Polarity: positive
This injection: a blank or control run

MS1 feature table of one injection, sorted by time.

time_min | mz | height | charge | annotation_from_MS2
10.32 | 104.071 | 2.1e5 | - |
10.32 | 88.113 | 1.7e5 | - |
10.39 | 83.061 | 2.2e6 | - |
10.45 | 97.040 | 3.1e5 | - |
10.45 | 124.087 | 2.1e5 | - |
10.45 | 141.102 | 2.0e5 | - |
10.48 | 129.077 | 3.4e5 | - | C4H9N4O+
10.48 | 123.040 | 1.8e5 | - |
10.48 | 82.053 | 1.7e5 | - |
10.52 | 114.092 | 5.9e5 | - | C6H12NO+
10.59 | 122.097 | 3.8e5 | - |
10.65 | 89.035 | 1.9e5 | - |
10.65 | 101.071 | 1.4e5 | 1 | C4H9N2O+
10.69 | 90.092 | 7.1e5 | - |
10.72 | 114.092 | 5.6e5 | - |
10.72 | 89.035 | 1.9e5 | - |
10.72 | 88.113 | 1.6e5 | - |
10.72 | 151.096 | 1.4e5 | - |
10.76 | 83.061 | 2.2e6 | - |
10.76 | 95.061 | 4.2e5 | - | C5H7N2+
10.79 | 123.040 | 1.9e5 | - |
10.89 | 112.087 | 4.0e5 | - |
10.89 | 122.097 | 3.7e5 | - |
10.89 | 124.087 | 2.0e5 | - |
10.89 | 119.090 | 1.6e5 | - |
10.89 | 88.113 | 1.6e5 | - |
10.92 | 141.102 | 1.9e5 | - |
10.99 | 90.092 | 7.0e5 | - |
10.99 | 88.076 | 6.8e5 | - |
11.02 | 88.113 | 1.7e5 | - |
11.06 | 129.077 | 2.6e5 | - | C4H9N4O+
11.06 | 117.066 | 1.6e5 | - |
11.16 | 83.061 | 2.2e6 | - |
11.23 | 104.071 | 1.9e5 | - |
11.23 | 123.040 | 1.9e5 | - |
11.23 | 122.081 | 1.4e5 | - |
11.26 | 88.076 | 7.1e5 | - |
11.26 | 112.087 | 4.4e5 | - |
11.26 | 124.087 | 2.0e5 | - |
11.26 | 117.066 | 1.6e5 | - |
